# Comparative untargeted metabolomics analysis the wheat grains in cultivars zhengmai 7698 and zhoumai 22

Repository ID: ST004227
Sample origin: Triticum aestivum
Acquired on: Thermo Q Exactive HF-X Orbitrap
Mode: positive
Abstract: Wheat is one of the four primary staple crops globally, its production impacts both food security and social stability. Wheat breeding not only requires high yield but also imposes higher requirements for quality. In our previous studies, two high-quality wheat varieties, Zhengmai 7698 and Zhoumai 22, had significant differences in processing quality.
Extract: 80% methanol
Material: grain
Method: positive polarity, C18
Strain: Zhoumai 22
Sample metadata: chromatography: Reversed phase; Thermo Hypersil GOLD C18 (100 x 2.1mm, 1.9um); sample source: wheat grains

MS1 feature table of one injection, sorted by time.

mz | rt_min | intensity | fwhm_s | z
961.1700 | 5.76 | 2.2e7 | 6 | 2
955.9249 | 5.76 | 2.2e7 | 5 | 2
955.6746 | 5.76 | 1.9e7 | 5 | 2
941.6697 | 5.76 | 1.5e7 | 5 | 2
960.9195 | 5.76 | 1.1e7 | 5 | -
1273.5632 | 5.76 | 1.0e7 | 5 | 3
955.4241 | 5.76 | 9.2e6 | 5 | -
703.3513 | 5.76 | 7.7e6 | 12 | -
1254.5567 | 5.76 | 7.3e6 | 5 | 3
946.6639 | 5.76 | 6.7e6 | 5 | -
1280.8903 | 5.76 | 6.4e6 | 5 | 3
966.9157 | 5.76 | 5.7e6 | 5 | 2
241.0685 | 5.76 | 5.5e6 | 5 | -
218.2117 | 5.76 | 4.8e6 | 4 | -
475.2790 | 5.76 | 4.3e6 | 9 | -
1261.8834 | 5.76 | 4.3e6 | 5 | 3
395.2051 | 5.76 | 4.0e6 | 7 | -
645.2161 | 5.76 | 4.0e6 | 4 | -
952.6606 | 5.76 | 3.8e6 | 5 | -
947.1651 | 5.77 | 1.6e7 | 5 | 2
946.9147 | 5.77 | 1.3e7 | 5 | 2
941.4194 | 5.77 | 1.3e7 | 5 | 2
575.3041 | 5.77 | 5.7e6 | 25 | -
941.1688 | 5.77 | 5.5e6 | 5 | -
966.6652 | 5.77 | 4.9e6 | 5 | 2
233.1150 | 5.78 | 8.9e6 | 6 | -
273.1673 | 5.78 | 8.7e6 | 5 | -
321.1309 | 5.78 | 8.1e6 | 5 | -
436.2866 | 5.79 | 5.6e6 | 18 | -
330.1313 | 5.79 | 4.6e6 | 4 | -
283.1518 | 5.79 | 3.9e6 | 33 | -
395.2907 | 5.80 | 2.9e7 | 9 | 1
261.1099 | 5.80 | 2.3e7 | 5 | 1
399.1626 | 5.80 | 1.7e7 | 5 | 1
705.3668 | 5.81 | 9.5e6 | 16 | 1
621.3359 | 5.81 | 7.3e6 | 5 | 1
414.3367 | 5.81 | 7.0e6 | 5 | 1
789.3524 | 5.81 | 5.5e6 | 14 | -
207.0992 | 5.81 | 4.2e6 | 12 | -
308.2220 | 5.82 | 1.3e7 | 5 | 1
667.2363 | 5.82 | 5.3e6 | 7 | 1
645.3101 | 5.82 | 5.2e6 | 19 | 1
357.1520 | 5.82 | 4.9e6 | 4 | -
558.2968 | 5.82 | 4.4e6 | 26 | -
161.0962 | 5.82 | 4.2e6 | 5 | -
342.1160 | 5.83 | 2.0e7 | 5 | 1
223.1305 | 5.83 | 1.9e7 | 9 | 1
222.1466 | 5.83 | 1.9e7 | 5 | 1
267.1204 | 5.83 | 1.6e7 | 8 | 1
557.1654 | 5.83 | 1.6e7 | 5 | 1
217.1436 | 5.83 | 1.2e7 | 4 | -
233.0760 | 5.83 | 1.1e7 | 4 | -
259.0855 | 5.83 | 6.3e6 | 4 | -
320.1341 | 5.83 | 5.7e6 | 4 | -
243.0888 | 5.83 | 4.2e6 | 5 | -
201.0886 | 5.83 | 4.2e6 | 4 | -
265.0698 | 5.83 | 4.0e6 | 4 | -
367.2092 | 5.84 | 2.5e7 | 16 | 1
379.2958 | 5.84 | 6.1e6 | 20 | 1
191.1041 | 5.84 | 5.1e6 | 8 | -
649.3404 | 5.84 | 4.3e6 | 7 | -
195.0993 | 5.85 | 1.6e7 | 5 | -
235.1305 | 5.85 | 1.0e7 | 5 | -
695.2311 | 5.85 | 7.7e6 | 5 | 1
199.1306 | 5.86 | 2.2e7 | 4 | -
365.1935 | 5.86 | 1.3e7 | 20 | 1
109.1015 | 5.86 | 1.3e7 | 5 | -
249.1099 | 5.86 | 9.2e6 | 5 | -
417.2840 | 5.86 | 8.5e6 | 2 | -
267.1567 | 5.86 | 6.8e6 | 28 | -
193.1198 | 5.86 | 5.4e6 | 3 | -
175.0966 | 5.86 | 4.8e6 | 3 | -
217.0811 | 5.86 | 3.8e6 | 3 | -
793.3826 | 5.87 | 9.8e6 | 9 | 1
391.2089 | 5.87 | 4.2e6 | 38 | -
287.1253 | 5.88 | 6.1e6 | 5 | -
251.1619 | 5.88 | 5.8e6 | 5 | -
397.1834 | 5.89 | 1.4e7 | 5 | 1
471.1628 | 5.89 | 1.2e7 | 5 | 1
197.1147 | 5.89 | 9.8e6 | 4 | -
563.3402 | 5.89 | 6.7e6 | 7 | 1
277.1411 | 5.89 | 5.3e6 | 43 | -
665.2203 | 5.89 | 4.6e6 | 5 | 1
291.1203 | 5.89 | 3.8e6 | 6 | -
437.2989 | 5.90 | 1.5e7 | 13 | -
238.1414 | 5.90 | 1.1e7 | 4 | -
215.1255 | 5.90 | 8.3e6 | 6 | -
293.1361 | 5.90 | 4.7e6 | 37 | -
345.1311 | 5.90 | 3.9e6 | 5 | -
324.1511 | 5.90 | 3.8e6 | 8 | -
301.1046 | 5.91 | 2.3e7 | 5 | 1
411.2355 | 5.91 | 1.9e7 | 28 | 1
653.3117 | 5.91 | 7.1e6 | 8 | 1
195.0656 | 5.91 | 5.8e6 | 4 | -
271.1693 | 5.91 | 5.2e6 | 5 | -
377.2798 | 5.92 | 2.9e7 | 5 | 1
254.1727 | 5.92 | 1.4e7 | 4 | 1
323.2580 | 5.92 | 1.3e7 | 10 | -
195.0869 | 5.92 | 9.8e6 | 10 | -
223.0941 | 5.92 | 8.7e6 | 5 | -
125.0962 | 5.92 | 8.0e6 | 5 | -
163.0605 | 5.92 | 6.6e6 | 9 | -
707.3823 | 5.92 | 6.5e6 | 9 | 1
189.0375 | 5.92 | 5.9e6 | 9 | -
325.2737 | 5.93 | 1.9e7 | 7 | 1
791.3678 | 5.93 | 7.5e6 | 19 | -
443.2622 | 5.93 | 6.8e6 | 11 | 1
371.0470 | 5.93 | 4.2e6 | 4 | -
305.2476 | 5.95 | 1.6e7 | 15 | 1
423.2353 | 5.95 | 1.3e7 | 21 | 1
331.1880 | 5.95 | 1.1e7 | 6 | 1
185.0574 | 5.95 | 8.0e6 | 4 | -
163.0755 | 5.95 | 7.2e6 | 4 | -
451.3048 | 5.95 | 5.6e6 | 8 | 1
555.2777 | 5.95 | 5.0e6 | 26 | -
203.0529 | 5.95 | 4.3e6 | 26 | -
469.3158 | 5.95 | 4.1e6 | 11 | -
145.0648 | 5.95 | 3.9e6 | 4 | -
733.3637 | 5.96 | 5.4e6 | 8 | 1
237.1098 | 5.97 | 1.2e7 | 5 | -
224.1622 | 5.97 | 5.4e6 | 4 | -
237.1462 | 5.97 | 4.3e6 | 12 | -
299.1101 | 5.97 | 3.8e6 | 4 | -
541.2982 | 5.98 | 2.1e7 | 21 | 1
281.1724 | 5.98 | 1.0e7 | 12 | 1
467.2996 | 5.98 | 8.1e6 | 8 | -
331.2087 | 5.98 | 6.1e6 | 5 | -
709.3381 | 5.98 | 3.8e6 | 7 | -
689.3714 | 5.99 | 2.2e7 | 11 | 1
457.2676 | 5.99 | 6.2e6 | 5 | 1
303.2319 | 5.99 | 4.8e6 | 33 | -
313.2349 | 6.00 | 4.5e6 | 7 | -
439.3143 | 6.01 | 2.0e7 | 5 | 1
347.2305 | 6.01 | 1.6e7 | 4 | 1
231.1356 | 6.01 | 5.4e6 | 6 | -
136.0215 | 6.01 | 4.9e6 | 5 | -
417.3322 | 6.02 | 1.7e7 | 5 | 1
369.2248 | 6.02 | 1.4e7 | 8 | 1
307.2631 | 6.02 | 1.4e7 | 26 | -
225.1097 | 6.02 | 1.0e7 | 5 | -
688.3595 | 6.02 | 8.9e6 | 9 | -
191.1042 | 6.02 | 8.8e6 | 4 | -
221.1149 | 6.02 | 6.3e6 | 7 | -
477.2095 | 6.02 | 4.3e6 | 8 | -
557.3312 | 6.03 | 1.1e7 | 5 | 1
637.3169 | 6.03 | 9.5e6 | 5 | 1
627.2985 | 6.03 | 7.5e6 | 20 | 1
461.1781 | 6.03 | 5.5e6 | 7 | 1
365.2304 | 6.03 | 4.5e6 | 25 | -
377.2299 | 6.04 | 1.4e7 | 12 | 1
635.3011 | 6.04 | 6.2e6 | 5 | 1
313.1620 | 6.04 | 5.9e6 | 5 | -
415.2445 | 6.04 | 3.8e6 | 8 | -
687.3560 | 6.05 | 2.4e7 | 10 | -
331.1151 | 6.05 | 1.9e7 | 5 | 1
325.1046 | 6.05 | 1.4e7 | 5 | 1
393.1884 | 6.05 | 5.6e6 | 4 | -
341.0997 | 6.05 | 5.3e6 | 5 | -
337.2371 | 6.05 | 4.3e6 | 43 | -
369.1309 | 6.05 | 4.0e6 | 5 | -
279.1569 | 6.06 | 4.6e6 | 39 | -
374.2303 | 6.06 | 4.0e6 | 6 | -
289.2526 | 6.07 | 1.2e7 | 19 | 1
329.1933 | 6.07 | 4.1e6 | 4 | -
291.2682 | 6.08 | 1.6e7 | 8 | 1
347.1465 | 6.08 | 1.5e7 | 4 | 1
421.2196 | 6.08 | 1.0e7 | 13 | -
315.1202 | 6.08 | 7.6e6 | 5 | -
350.2535 | 6.08 | 7.2e6 | 5 | 1
396.2720 | 6.08 | 5.6e6 | 6 | -
510.2674 | 6.08 | 5.1e6 | 4 | 1
459.2837 | 6.08 | 5.1e6 | 8 | -
499.3047 | 6.08 | 4.3e6 | 8 | -
267.1214 | 6.08 | 4.2e6 | 5 | -
429.2171 | 6.09 | 2.8e7 | 5 | 1
363.1777 | 6.09 | 2.8e7 | 5 | 1
252.1571 | 6.09 | 2.4e7 | 4 | 1
757.3615 | 6.09 | 2.0e7 | 7 | 1
212.1646 | 6.09 | 4.6e6 | 4 | -
195.0993 | 6.10 | 1.2e7 | 4 | -
352.2458 | 6.10 | 1.0e7 | 6 | 1
442.3680 | 6.10 | 8.1e6 | 6 | 1
139.1117 | 6.10 | 5.5e6 | 5 | -
523.2876 | 6.10 | 4.3e6 | 12 | -
281.2336 | 6.10 | 3.9e6 | 4 | -
319.2267 | 6.10 | 3.9e6 | 43 | -
340.2094 | 6.10 | 3.9e6 | 5 | -
349.1985 | 6.11 | 3.0e7 | 21 | 1
381.3110 | 6.11 | 1.6e7 | 5 | 1
358.2277 | 6.11 | 8.5e6 | 4 | 1
403.2931 | 6.11 | 8.1e6 | 5 | 1
351.1779 | 6.11 | 5.5e6 | 6 | -
391.2453 | 6.11 | 4.8e6 | 26 | -
231.0629 | 6.11 | 4.1e6 | 4 | -
268.1884 | 6.12 | 3.0e7 | 4 | 1
236.0717 | 6.12 | 1.6e7 | 4 | -
214.0897 | 6.12 | 4.8e6 | 4 | -
339.1204 | 6.13 | 2.2e7 | 4 | 1
347.1828 | 6.13 | 2.0e7 | 15 | 1
237.1098 | 6.13 | 9.2e6 | 6 | -
214.1803 | 6.13 | 4.9e6 | 4 | -
419.2041 | 6.14 | 6.1e6 | 5 | -
439.0999 | 6.14 | 3.9e6 | 5 | -
415.2559 | 6.15 | 2.3e7 | 4 | 1
671.3610 | 6.15 | 1.1e7 | 8 | 1
181.1224 | 6.16 | 2.7e7 | 4 | 1
246.2429 | 6.16 | 1.2e7 | 4 | 1
264.2323 | 6.16 | 8.6e6 | 4 | 1
421.3039 | 6.16 | 7.6e6 | 8 | 1
389.2512 | 6.17 | 7.2e6 | 5 | -
151.0754 | 6.17 | 6.1e6 | 5 | -
399.3217 | 6.17 | 5.3e6 | 20 | 1
238.1778 | 6.17 | 5.1e6 | 5 | -
399.2614 | 6.18 | 2.2e7 | 5 | 1
235.1305 | 6.18 | 1.2e7 | 6 | 1
372.2434 | 6.19 | 1.2e7 | 4 | 1
525.1004 | 6.19 | 7.1e6 | 5 | 1
439.3282 | 6.19 | 4.5e6 | 4 | -
195.1383 | 6.19 | 4.5e6 | 6 | -
135.1168 | 6.19 | 3.9e6 | 9 | -
423.3191 | 6.19 | 3.0e7 | 5 | 1
401.3372 | 6.19 | 2.5e7 | 5 | 1
405.2247 | 6.19 | 2.1e7 | 12 | 1
403.2090 | 6.19 | 9.8e6 | 8 | 1
361.1618 | 6.19 | 3.8e6 | 5 | -
209.1148 | 6.20 | 1.3e7 | 5 | -
177.0884 | 6.20 | 9.4e6 | 4 | -
155.1066 | 6.20 | 4.4e6 | 5 | -
369.2247 | 6.21 | 1.2e7 | 5 | 1
367.1792 | 6.21 | 5.0e6 | 7 | -
239.1254 | 6.22 | 2.9e7 | 4 | 1
373.1967 | 6.22 | 7.4e6 | 13 | 1
558.2479 | 6.22 | 4.4e6 | 5 | 1
461.2990 | 6.22 | 4.3e6 | 8 | -
526.2217 | 6.22 | 4.0e6 | 4 | -
360.2726 | 6.22 | 3.8e6 | 13 | -
250.1778 | 6.23 | 1.8e7 | 4 | -
183.1356 | 6.23 | 1.3e7 | 4 | -
270.1464 | 6.23 | 9.9e6 | 4 | 1
321.1672 | 6.23 | 5.4e6 | 7 | -
539.2824 | 6.23 | 5.3e6 | 16 | -
339.2528 | 6.23 | 4.6e6 | 36 | -
261.1078 | 6.23 | 4.2e6 | 4 | -
425.2509 | 6.24 | 2.5e7 | 17 | 1
437.2157 | 6.24 | 1.5e7 | 5 | 1
439.2312 | 6.24 | 4.8e6 | 6 | -
325.2736 | 6.25 | 2.1e7 | 5 | 1
445.2471 | 6.25 | 7.0e6 | 6 | 1
301.1410 | 6.25 | 6.4e6 | 32 | -
400.2762 | 6.25 | 6.3e6 | 7 | -
117.0912 | 6.25 | 4.3e6 | 6 | -
415.2562 | 6.26 | 1.6e7 | 5 | -
394.2780 | 6.26 | 4.7e6 | 6 | -
323.2579 | 6.27 | 1.7e7 | 9 | 1
255.1567 | 6.27 | 8.8e6 | 5 | -
341.2685 | 6.27 | 5.3e6 | 9 | 1
297.2424 | 6.27 | 4.2e6 | 5 | -
397.2349 | 6.27 | 3.9e6 | 6 | -
279.2318 | 6.28 | 7.2e6 | 5 | 1
371.2101 | 6.28 | 4.7e6 | 4 | -
333.1672 | 6.29 | 3.8e6 | 9 | -
399.2613 | 6.30 | 2.4e7 | 4 | 1
359.2691 | 6.30 | 1.5e7 | 14 | -
348.2142 | 6.30 | 1.4e7 | 9 | 1
149.0233 | 6.30 | 1.0e7 | 4 | -
163.0389 | 6.30 | 9.6e6 | 5 | -
166.1202 | 6.30 | 9.5e6 | 4 | -
305.1724 | 6.30 | 8.9e6 | 6 | 1
226.1802 | 6.30 | 7.8e6 | 4 | -
233.1512 | 6.30 | 6.8e6 | 5 | -
181.0496 | 6.30 | 5.7e6 | 5 | -
244.1908 | 6.30 | 4.8e6 | 4 | -
547.2856 | 6.30 | 4.6e6 | 9 | 1
288.1546 | 6.30 | 4.4e6 | 4 | -
409.2195 | 6.31 | 1.9e7 | 4 | 1
251.1254 | 6.32 | 2.3e7 | 4 | 1
181.1224 | 6.32 | 1.5e7 | 4 | 1
345.1671 | 6.32 | 9.9e6 | 5 | 1
335.1827 | 6.32 | 5.0e6 | 5 | -
211.1303 | 6.32 | 5.0e6 | 6 | -
385.2935 | 6.32 | 4.8e6 | 5 | -
225.1461 | 6.32 | 4.7e6 | 4 | -
243.0969 | 6.32 | 3.9e6 | 4 | -
417.3320 | 6.33 | 2.3e7 | 5 | 1
267.0967 | 6.33 | 2.3e7 | 3 | 1
250.1777 | 6.33 | 2.1e7 | 3 | 1
293.1059 | 6.33 | 1.1e7 | 3 | -
307.0853 | 6.33 | 6.2e6 | 3 | -
325.1322 | 6.33 | 4.9e6 | 4 | -
227.1642 | 6.33 | 4.7e6 | 6 | -
199.1331 | 6.33 | 4.4e6 | 4 | -
241.1773 | 6.34 | 2.6e7 | 4 | 1
375.2119 | 6.34 | 1.6e7 | 8 | 1
228.1958 | 6.34 | 7.9e6 | 5 | -
402.3408 | 6.34 | 4.7e6 | 5 | -
121.0647 | 6.35 | 1.1e7 | 2 | -
369.1943 | 6.35 | 8.5e6 | 7 | 1
295.2267 | 6.35 | 6.5e6 | 8 | -
447.2930 | 6.35 | 5.7e6 | 5 | -
179.1041 | 6.35 | 4.0e6 | 3 | -
329.1721 | 6.36 | 2.6e7 | 8 | 1
301.0752 | 6.36 | 1.2e7 | 5 | 1
273.1848 | 6.36 | 8.9e6 | 5 | -
409.1104 | 6.36 | 8.1e6 | 5 | -
344.2583 | 6.36 | 7.2e6 | 5 | -
466.2288 | 6.36 | 5.8e6 | 5 | -
408.2852 | 6.37 | 1.8e7 | 4 | 1
765.4679 | 6.37 | 1.4e7 | 4 | 1
279.0932 | 6.37 | 1.4e7 | 5 | 1
414.2148 | 6.37 | 1.2e7 | 5 | 1
223.6199 | 6.37 | 7.5e6 | 3 | -
754.5471 | 6.37 | 6.2e6 | 3 | 1
687.2476 | 6.37 | 4.6e6 | 3 | -
422.2590 | 6.37 | 4.2e6 | 4 | -
291.1952 | 6.38 | 2.8e7 | 6 | 1
332.1911 | 6.38 | 1.2e7 | 5 | -
238.0855 | 6.38 | 1.1e7 | 5 | 2
213.1460 | 6.38 | 1.0e7 | 5 | -
787.4506 | 6.38 | 9.5e6 | 4 | 1
410.1521 | 6.38 | 9.2e6 | 2 | -
289.1795 | 6.38 | 8.3e6 | 8 | -
739.4018 | 6.38 | 6.4e6 | 3 | 1
599.2399 | 6.38 | 6.3e6 | 2 | 2
245.0933 | 6.38 | 6.3e6 | 5 | -
221.5733 | 6.38 | 6.1e6 | 5 | -
460.2119 | 6.38 | 4.7e6 | 5 | -
109.0650 | 6.38 | 4.6e6 | 6 | -
406.1536 | 6.39 | 3.0e7 | 3 | 2
267.1225 | 6.39 | 2.6e7 | 6 | 1
790.3788 | 6.39 | 1.7e7 | 5 | 1
229.0803 | 6.39 | 1.4e7 | 5 | 2
477.1492 | 6.39 | 1.2e7 | 5 | -
455.1547 | 6.39 | 1.1e7 | 5 | 1
811.3082 | 6.39 | 1.1e7 | 6 | 1
451.2296 | 6.39 | 1.1e7 | 6 | 1
369.1694 | 6.39 | 8.0e6 | 5 | 1
281.1017 | 6.39 | 7.0e6 | 6 | -
489.2265 | 6.39 | 6.9e6 | 3 | -
213.0672 | 6.39 | 6.8e6 | 5 | -
487.1051 | 6.39 | 5.8e6 | 4 | -
313.1768 | 6.39 | 4.6e6 | 6 | -
102.2884 | 6.39 | 3.8e6 | 6 | -
394.1385 | 6.39 | 3.8e6 | 5 | -
493.1145 | 6.40 | 9.1e6 | 4 | 1
119.0492 | 6.40 | 4.8e6 | 6 | -
773.3560 | 6.41 | 1.0e7 | 5 | 1
611.3036 | 6.41 | 9.2e6 | 6 | 1
275.0887 | 6.41 | 8.7e6 | 4 | -
195.1018 | 6.41 | 5.8e6 | 4 | -
409.1873 | 6.42 | 1.1e7 | 2 | -
432.2377 | 6.42 | 9.1e6 | 8 | 1
291.2680 | 6.42 | 8.5e6 | 5 | 1
311.2190 | 6.43 | 2.0e7 | 5 | 1
409.1203 | 6.43 | 9.4e6 | 5 | 1
613.3189 | 6.44 | 2.3e7 | 6 | 1
511.3239 | 6.44 | 9.2e6 | 6 | 1
435.2836 | 6.44 | 6.9e6 | 6 | -
289.2524 | 6.44 | 6.8e6 | 7 | -
450.2901 | 6.45 | 2.6e7 | 4 | 1
410.3410 | 6.45 | 5.1e6 | 3 | -
361.2346 | 6.46 | 2.8e7 | 5 | 1
180.1358 | 6.46 | 2.1e7 | 4 | 1
263.1253 | 6.46 | 1.7e7 | 5 | 1
509.3081 | 6.46 | 1.6e7 | 10 | 1
321.2422 | 6.46 | 1.5e7 | 7 | 1
365.3159 | 6.46 | 9.7e6 | 5 | 1
253.1409 | 6.46 | 8.1e6 | 4 | -
383.3266 | 6.46 | 7.4e6 | 5 | 1
421.3034 | 6.46 | 4.9e6 | 6 | -
232.1308 | 6.47 | 9.1e6 | 4 | -
210.1489 | 6.47 | 4.4e6 | 3 | -
615.3346 | 6.48 | 1.1e7 | 5 | 1
242.2114 | 6.48 | 1.0e7 | 4 | 1
405.3086 | 6.48 | 7.7e6 | 5 | 1
509.2760 | 6.48 | 6.5e6 | 4 | 1
759.3766 | 6.48 | 3.8e6 | 5 | 1
363.2504 | 6.49 | 1.7e7 | 10 | 1
223.0637 | 6.50 | 9.5e6 | 14 | -
265.0528 | 6.50 | 4.3e6 | 10 | -
237.0793 | 6.50 | 4.3e6 | 20 | -
687.3556 | 6.50 | 4.0e6 | 5 | -
348.9898 | 6.51 | 2.8e7 | 4 | 1
417.2727 | 6.51 | 1.8e7 | 5 | 1
352.9839 | 6.51 | 9.1e6 | 4 | -
446.3627 | 6.51 | 7.1e6 | 5 | 1
264.0553 | 6.51 | 6.1e6 | 12 | -
428.3522 | 6.51 | 5.7e6 | 9 | 1
327.0080 | 6.51 | 5.5e6 | 4 | -
329.0050 | 6.51 | 4.8e6 | 5 | -
179.1067 | 6.52 | 1.8e7 | 4 | 1
221.1512 | 6.52 | 1.7e7 | 3 | 1
213.1461 | 6.52 | 7.1e6 | 4 | -
322.1058 | 6.52 | 4.6e6 | 4 | -
241.1410 | 6.52 | 4.1e6 | 5 | -
407.2402 | 6.52 | 2.6e7 | 12 | 1
239.1617 | 6.52 | 7.4e6 | 7 | -
412.3567 | 6.53 | 2.1e7 | 5 | 1
247.1304 | 6.53 | 9.3e6 | 9 | 1
787.4501 | 6.53 | 7.6e6 | 4 | 1
225.1486 | 6.53 | 4.3e6 | 4 | -
